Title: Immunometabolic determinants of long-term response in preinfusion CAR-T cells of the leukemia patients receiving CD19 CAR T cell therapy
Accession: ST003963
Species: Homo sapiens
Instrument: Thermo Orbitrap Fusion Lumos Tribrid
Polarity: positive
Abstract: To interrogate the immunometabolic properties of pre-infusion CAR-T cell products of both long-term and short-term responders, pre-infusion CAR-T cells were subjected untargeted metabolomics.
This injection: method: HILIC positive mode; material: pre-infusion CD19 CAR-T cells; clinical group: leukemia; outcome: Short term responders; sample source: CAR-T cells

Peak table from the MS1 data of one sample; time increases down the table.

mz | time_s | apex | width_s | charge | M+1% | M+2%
139.1229 | 211 | 4.7e5 | 56 | - | - | -
177.1387 | 211 | 1.7e5 | 24 | - | - | -
124.0523 | 212 | 4.9e5 | 105 | - | - | -
169.1334 | 212 | 1.0e5 | 54 | - | - | -
325.2011 | 212 | 8.5e4 | 40 | - | - | -
88.0756 | 212 | 7.9e5 | 3 | - | - | -
202.2271 | 212 | 1.0e5 | 5 | - | - | -
123.0804 | 214 | 6.6e5 | 79 | - | - | -
373.9630 | 214 | 9.2e4 | 85 | - | - | -
353.3244 | 214 | 8.9e4 | 45 | - | - | -
334.1860 | 214 | 8.8e4 | 6 | - | - | -
110.0712 | 215 | 3.9e5 | 6 | - | - | -
122.0713 | 215 | 3.0e5 | 3 | - | - | -
140.0818 | 215 | 3.0e5 | 6 | - | - | -
126.1025 | 215 | 2.5e5 | 4 | - | - | -
149.0822 | 215 | 1.8e5 | 3 | - | - | -
137.0821 | 215 | 1.6e5 | 3 | - | - | -
85.0396 | 215 | 1.1e5 | 6 | - | - | -
197.0007 | 215 | 9.6e4 | 60 | - | - | -
86.0793 | 216 | 1.2e5 | 5 | - | - | -
86.0838 | 216 | 1.2e5 | 5 | - | - | -
76.0393 | 216 | 8.4e4 | 5 | - | - | -
88.0756 | 218 | 7.4e5 | 5 | - | - | -
282.2791 | 219 | 1.6e5 | 24 | - | - | -
123.0997 | 220 | 4.9e5 | 8 | - | - | -
85.0760 | 221 | 9.1e5 | 2 | - | - | -
88.0756 | 221 | 7.7e5 | 4 | - | - | -
127.0865 | 221 | 4.6e5 | 32 | 1 | 11 | -
178.2832 | 221 | 1.0e5 | 5 | - | - | -
87.0552 | 222 | 4.3e5 | 76 | - | - | -
281.0768 | 222 | 1.5e5 | 9 | - | - | -
88.0505 | 222 | 4.2e5 | 63 | - | - | -
127.0978 | 222 | 1.1e5 | 16 | - | - | -
105.0658 | 223 | 1.5e5 | 17 | - | - | -
186.2318 | 223 | 9.7e4 | 7 | - | - | -
101.0709 | 226 | 7.8e5 | 6 | - | - | -
114.0912 | 227 | 4.3e5 | 35 | - | - | -
300.2899 | 227 | 1.0e5 | 24 | - | - | -
186.2313 | 228 | 1.0e5 | 17 | - | - | -
98.9841 | 228 | 8.2e4 | 13 | - | - | -
